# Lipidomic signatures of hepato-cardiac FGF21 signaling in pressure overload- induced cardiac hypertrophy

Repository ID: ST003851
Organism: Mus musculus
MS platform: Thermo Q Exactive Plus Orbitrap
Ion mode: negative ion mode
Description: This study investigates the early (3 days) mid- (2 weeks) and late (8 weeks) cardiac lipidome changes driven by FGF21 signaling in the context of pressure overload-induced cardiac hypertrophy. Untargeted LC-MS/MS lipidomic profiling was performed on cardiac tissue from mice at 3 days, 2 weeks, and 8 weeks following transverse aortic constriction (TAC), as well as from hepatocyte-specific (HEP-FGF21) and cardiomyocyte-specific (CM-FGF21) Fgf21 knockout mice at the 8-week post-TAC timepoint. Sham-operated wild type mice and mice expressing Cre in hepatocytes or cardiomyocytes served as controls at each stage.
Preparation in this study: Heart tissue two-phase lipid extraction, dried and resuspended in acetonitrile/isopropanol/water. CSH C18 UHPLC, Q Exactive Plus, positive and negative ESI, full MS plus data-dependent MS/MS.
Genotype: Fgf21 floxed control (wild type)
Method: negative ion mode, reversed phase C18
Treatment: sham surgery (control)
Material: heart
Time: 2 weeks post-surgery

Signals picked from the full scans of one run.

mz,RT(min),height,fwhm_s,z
691.042,7.60,6.5e4,13,-
195.006,7.60,6.5e4,65,-
245.004,7.61,8.2e4,20,-
259.001,7.62,1.6e5,38,-
187.097,7.62,6.5e4,77,-
342.856,7.63,2.1e5,13,-
890.593,7.63,1.7e5,9,1
222.884,7.63,8.3e4,18,-
319.039,7.63,6.5e4,14,-
734.514,7.65,8.4e4,26,-
255.006,7.65,7.5e4,48,-
230.988,7.65,6.8e4,9,-
341.858,7.66,1.3e5,14,-
262.995,7.66,1.1e5,52,-
793.559,7.66,7.6e4,11,-
513.037,7.66,6.4e4,9,-
984.513,7.67,8.0e4,11,-
365.005,7.67,6.8e4,30,-
403.022,7.67,6.6e4,38,-
295.001,7.68,7.9e4,37,-
431.016,7.68,7.5e4,62,-
629.025,7.68,6.7e4,30,-
777.528,7.69,2.6e5,13,-
241.010,7.69,1.5e5,38,-
985.512,7.69,1.2e5,8,1
305.023,7.69,1.0e5,23,-
321.018,7.69,8.4e4,21,-
358.996,7.69,6.6e4,14,-
226.994,7.70,1.3e5,34,-
417.017,7.70,8.0e4,30,-
950.559,7.70,6.9e4,11,-
659.036,7.70,6.4e4,23,-
276.992,7.71,8.4e4,25,-
385.011,7.71,6.8e4,29,-
529.031,7.73,1.0e5,42,-
300.992,7.73,9.0e4,42,-
415.022,7.74,1.0e5,41,-
229.009,7.74,9.5e4,44,-
903.425,7.74,9.5e4,7,-
336.994,7.74,7.7e4,48,-
912.456,7.75,2.0e5,11,-
840.577,7.75,1.4e5,12,-
245.004,7.75,7.9e4,19,-
589.032,7.75,6.5e4,34,-
832.513,7.76,1.3e5,11,1
222.999,7.76,1.2e5,33,-
778.530,7.76,9.0e4,11,-
479.034,7.76,8.5e4,23,-
154.991,7.76,7.6e4,44,-
218.988,7.77,1.4e5,39,-
248.999,7.77,7.7e4,42,-
841.580,7.79,7.5e4,12,-
171.019,7.80,6.4e4,77,-
212.910,7.81,1.9e5,18,-
768.538,7.81,1.1e5,12,-
395.015,7.81,9.5e4,25,-
190.993,7.81,7.7e4,37,-
317.007,7.81,6.8e4,25,-
794.534,7.82,9.4e4,24,-
180.988,7.82,8.9e4,49,-
212.997,7.82,8.3e4,13,-
557.025,7.82,6.9e4,16,-
297.017,7.82,6.6e4,23,-
787.598,7.83,2.2e5,8,1
863.437,7.83,2.1e5,8,-
782.534,7.83,1.7e5,11,1
760.550,7.83,8.9e4,17,-
252.991,7.83,7.9e4,31,-
1480.038,7.83,7.7e4,6,-
331.003,7.83,6.9e4,41,-
1001.507,7.85,7.0e4,8,-
481.013,7.85,6.7e4,41,-
503.016,7.85,6.6e4,32,-
791.592,7.86,3.0e5,11,1
855.597,7.86,2.9e5,9,1
600.522,7.86,1.2e5,16,-
505.012,7.86,8.5e4,21,-
575.053,7.86,7.5e4,33,-
661.032,7.86,6.9e4,39,-
171.006,7.86,6.5e4,40,-
220.887,7.87,1.6e5,8,-
812.439,7.87,7.8e4,6,-
613.051,7.87,6.6e4,9,-
736.552,7.88,1.3e5,12,1
627.029,7.88,7.8e4,40,-
621.038,7.88,7.2e4,35,-
601.052,7.88,7.1e4,15,-
864.604,7.89,1.5e5,14,-
911.566,7.89,1.2e5,8,-
573.019,7.89,7.4e4,7,-
791.565,7.90,2.7e5,18,-
890.465,7.90,1.1e5,9,1
479.034,7.90,9.2e4,5,-
545.026,7.90,8.9e4,52,-
413.026,7.90,7.8e4,16,-
663.029,7.90,6.8e4,11,-
623.017,7.90,6.7e4,9,-
568.495,7.92,3.2e5,7,1
159.978,7.93,1.6e5,50,-
799.550,7.93,1.1e5,6,-
505.033,7.93,8.8e4,10,-
555.029,7.93,8.7e4,10,-
682.472,7.93,8.1e4,3,-
549.039,7.93,6.6e4,4,-
892.406,7.94,1.5e5,8,1
768.555,7.94,1.2e5,10,-
747.184,7.94,1.2e5,9,1
475.022,7.94,7.5e4,11,-
792.568,7.94,7.2e4,7,-
189.007,7.94,7.0e4,30,-
876.471,7.95,1.2e5,12,-
760.529,7.95,8.9e4,8,-
647.053,7.95,7.8e4,25,-
267.010,7.95,7.4e4,26,-
187.941,7.95,6.5e4,23,-
673.051,7.95,6.4e4,19,-
609.039,7.97,7.3e4,66,-
683.036,7.97,7.1e4,11,-
890.405,7.98,1.3e5,8,-
889.405,7.98,1.1e5,12,-
745.850,7.98,1.0e5,7,-
595.023,7.98,8.0e4,34,-
201.940,7.98,7.5e4,12,-
894.408,7.98,7.4e4,10,-
886.406,7.98,7.2e4,10,-
894.445,7.99,3.5e5,15,-
891.406,7.99,1.3e5,7,-
339.200,7.99,1.1e5,41,-
814.501,8.00,2.2e5,14,1
865.413,8.00,1.0e5,11,-
509.044,8.00,9.6e4,7,-
577.032,8.00,9.4e4,48,-
537.039,8.00,7.7e4,15,-
820.551,8.00,6.7e4,18,-
367.004,8.01,7.0e4,14,-
297.153,8.01,7.0e4,25,-
629.025,8.01,6.9e4,16,-
619.022,8.01,6.7e4,38,-
445.032,8.02,7.6e4,57,-
180.991,8.02,6.6e4,37,-
477.038,8.02,6.4e4,50,-
723.048,8.04,8.2e4,7,-
513.019,8.04,8.0e4,43,-
607.041,8.04,6.6e4,11,-
877.453,8.05,3.2e5,9,-
1488.044,8.05,1.9e5,9,1
311.169,8.05,1.4e5,41,-
212.997,8.05,9.4e4,5,-
245.004,8.05,8.4e4,19,-
169.086,8.05,7.2e4,24,-
885.414,8.05,6.9e4,5,-
415.002,8.05,6.7e4,13,-
733.052,8.06,7.1e4,7,-
581.044,8.06,6.7e4,19,-
467.014,8.06,6.5e4,31,-
925.453,8.08,1.4e5,8,1
900.570,8.08,1.2e5,10,-
276.992,8.08,8.0e4,41,-
839.591,8.08,7.3e4,7,-
709.033,8.08,7.1e4,11,-
515.052,8.08,7.1e4,8,-
563.034,8.08,6.4e4,13,-
517.031,8.09,7.7e4,41,-
381.020,8.09,7.3e4,7,-
525.019,8.09,6.7e4,29,-
220.887,8.10,1.9e5,6,-
222.884,8.10,1.4e5,9,-
666.494,8.10,1.2e5,10,1
878.454,8.10,9.8e4,11,-
619.042,8.10,8.1e4,14,-
652.426,8.10,7.4e4,9,-
615.496,8.11,2.6e5,8,1
781.503,8.11,1.3e5,10,-
365.025,8.11,9.2e4,9,-
559.041,8.11,8.2e4,15,-
297.163,8.11,8.1e4,35,-
889.454,8.12,2.8e5,9,-
552.501,8.12,1.9e5,9,1
473.283,8.12,1.1e5,41,-
888.455,8.12,1.0e5,10,-
808.551,8.12,8.8e4,13,1
641.044,8.12,7.4e4,9,-
899.567,8.13,1.8e5,10,-
317.006,8.13,7.3e4,28,-
565.012,8.13,6.7e4,13,-
401.043,8.13,6.6e4,31,-
212.997,8.15,8.6e4,6,-
589.032,8.15,8.1e4,36,-
1482.056,8.15,6.7e4,5,-
743.534,8.16,3.1e5,10,-
856.599,8.16,1.6e5,9,-
890.456,8.16,1.5e5,12,-
157.900,8.16,9.1e4,11,-
782.506,8.16,6.8e4,6,-
187.941,8.16,6.7e4,15,-
285.001,8.16,6.5e4,12,-
920.461,8.17,2.9e5,12,-
870.461,8.17,2.0e5,9,1
924.472,8.17,1.8e5,10,1
331.023,8.17,8.3e4,6,-
